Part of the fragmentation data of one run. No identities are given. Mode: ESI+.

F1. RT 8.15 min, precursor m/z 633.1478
peak;m/z;Intensity
1;115.0699;5
2;153.1233;5
3;223.0639;3
4;225.0654;4
5;226.0615;5
6;374.0953;2
7;429.7853;3
8;430.0904;3
9;448.1216;4
10;451.0840;2
11;469.6572;3
12;516.6215;2
13;547.4465;2
14;595.6698;3
15;614.8159;3
16;630.2991;2
17;631.4741;3
18;633.1533;100

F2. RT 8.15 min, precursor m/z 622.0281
peak;m/z;Intensity
1;168.9879;16
2;226.9202;10
3;274.9371;11
4;280.0351;5
5;303.0033;19
6;329.9497;10
7;428.0059;7
8;457.9786;6
9;548.3359;14
10;563.3199;12
11;589.3309;3
12;599.0422;8
13;620.4049;11
14;622.0320;100

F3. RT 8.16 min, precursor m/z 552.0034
peak;m/z;Intensity
1;107.9636;29
2;115.9613;24
3;210.9734;33
4;222.9080;28
5;229.0364;22
6;276.9779;29
7;316.9234;38
8;384.7387;31
9;403.7361;24
10;409.9620;34
11;502.0204;26
12;527.9854;100
13;528.9886;28
14;537.0006;41
15;537.4885;23
16;537.9266;23
17;539.0035;25
18;549.3793;25

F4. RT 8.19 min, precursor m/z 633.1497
peak;m/z;Intensity
1;190.9009;13
2;233.1757;31
3;251.9527;14
4;293.9413;9
5;357.9730;4
6;406.7625;14
7;414.6763;7
8;427.3093;8
9;445.3245;10
10;448.2519;18
11;503.0901;15
12;526.7867;13
13;549.3571;14
14;598.6832;9
15;633.1544;100

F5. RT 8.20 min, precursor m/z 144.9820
peak;m/z;Intensity
1;103.9538;22
2;121.9673;100
3;144.9807;63

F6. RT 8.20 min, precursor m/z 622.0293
peak;m/z;Intensity
1;175.0824;34
2;233.1767;27
3;274.9316;18
4;309.9501;21
5;342.8144;13
6;355.1859;24
7;373.9729;19
8;378.9600;13
9;416.9572;12
10;420.7957;14
11;442.7727;15
12;518.6844;14
13;538.7733;15
14;555.6783;14
15;562.5836;15
16;563.0191;22
17;568.7082;20
18;622.0223;100

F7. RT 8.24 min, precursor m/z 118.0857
peak;m/z;Intensity
1;99.5117;30
2;118.0869;100

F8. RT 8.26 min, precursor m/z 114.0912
peak;m/z;Intensity
1;114.0897;100

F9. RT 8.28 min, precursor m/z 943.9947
peak;m/z;Intensity
1;110.0735;6
2;217.1738;8
3;286.8107;6
4;326.0449;5
5;338.7694;7
6;450.2615;8
7;585.0185;6
8;665.4236;6
9;683.4024;10
10;716.0969;5
11;735.5220;6
12;743.0384;5
13;843.9058;6
14;905.7918;5
15;910.0359;9
16;911.1999;8
17;927.6080;6
18;943.9939;100

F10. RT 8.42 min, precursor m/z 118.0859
peak;m/z;Intensity
1;118.0619;10
2;118.0894;100

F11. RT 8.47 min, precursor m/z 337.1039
peak;m/z;Intensity
1;111.0785;37
2;128.1048;46
3;218.8752;35
4;322.3073;33
5;335.2054;31
6;337.1037;100

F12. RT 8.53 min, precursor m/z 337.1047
peak;m/z;Intensity
1;196.0664;10
2;213.0796;20
3;242.8504;15
4;293.9195;22
5;296.9067;13
6;335.1747;15
7;337.1024;100

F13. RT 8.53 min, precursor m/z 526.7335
peak;m/z;Intensity
1;85.0975;40
2;190.9032;100
3;203.1645;19
4;209.9140;42
5;239.1094;35
6;384.7605;12
7;386.7397;21
8;414.8407;61
9;446.7605;33
10;482.7690;12
11;500.8649;20
12;523.6107;31

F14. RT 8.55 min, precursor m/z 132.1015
peak;m/z;Intensity
1;86.0975;100
2;112.0194;65
3;114.0570;44
4;115.9674;43
5;116.9707;57
6;117.0571;14
7;132.0992;57

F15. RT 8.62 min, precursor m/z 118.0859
peak;m/z;Intensity
1;118.0886;100
2;118.1200;16

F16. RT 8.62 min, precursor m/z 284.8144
peak;m/z;Intensity
1;192.8753;18
2;215.8890;4
3;233.8956;18
4;240.9194;18
5;243.8767;17
6;261.8910;37
7;279.9022;100
8;283.1941;17
9;283.2756;15

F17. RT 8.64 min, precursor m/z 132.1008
peak;m/z;Intensity
1;117.9687;23
2;121.0212;28
3;132.1042;100

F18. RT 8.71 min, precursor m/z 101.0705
peak;m/z;Intensity
1;98.0068;11
2;101.0718;100

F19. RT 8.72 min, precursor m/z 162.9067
peak;m/z;Intensity
1;136.0875;100
2;162.9056;69

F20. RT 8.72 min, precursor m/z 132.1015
peak;m/z;Intensity
1;86.0985;36
2;115.9622;69
3;120.9615;24
4;121.0218;7
5;124.9638;36
6;132.1046;100

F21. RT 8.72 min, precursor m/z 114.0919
peak;m/z;Intensity
1;113.0730;39
2;113.1039;22
3;114.0739;17
4;114.0920;100

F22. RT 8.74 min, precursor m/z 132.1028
peak;m/z;Intensity
1;86.0977;40
2;112.0183;100
3;115.9683;39
4;116.9720;47
5;118.9707;80
6;132.0993;88

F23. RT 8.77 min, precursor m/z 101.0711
peak;m/z;Intensity
1;100.0736;10
2;100.1118;10
3;101.0715;100
4;101.1220;14

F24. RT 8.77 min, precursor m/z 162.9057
peak;m/z;Intensity
1;84.0538;100
2;99.7927;17

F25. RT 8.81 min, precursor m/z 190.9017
peak;m/z;Intensity
1;149.0891;70
2;173.0793;17
3;190.8981;100

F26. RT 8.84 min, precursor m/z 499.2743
peak;m/z;Intensity
1;112.0332;2
2;156.9459;9
3;162.9082;6
4;205.0428;8
5;282.8247;7
6;284.8039;10
7;380.0576;8
8;471.7119;7
9;483.9655;5
10;496.2411;5
11;497.3803;6
12;499.2751;100

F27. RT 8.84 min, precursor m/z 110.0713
peak;m/z;Intensity
1;109.0746;22
2;110.0712;100

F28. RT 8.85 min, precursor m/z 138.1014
peak;m/z;Intensity
1;80.9475;11
2;96.0780;7
3;97.0755;13
4;102.9708;10
5;109.0733;8
6;110.0586;4
7;111.0550;6
8;111.0859;5
9;116.9724;6
10;119.9530;5
11;122.0702;8
12;138.0999;100

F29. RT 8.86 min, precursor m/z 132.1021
peak;m/z;Intensity
1;86.0977;93
2;88.0084;45
3;101.0355;12
4;124.9641;25
5;132.1059;100

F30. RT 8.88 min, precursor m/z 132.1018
peak;m/z;Intensity
1;86.0975;75
2;98.9622;26
3;116.9708;24
4;132.0986;100

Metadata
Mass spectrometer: maXis
Method: C18 reverse phase, ESI positive, maXis
Run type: blank
Study: Shiseido skin samples
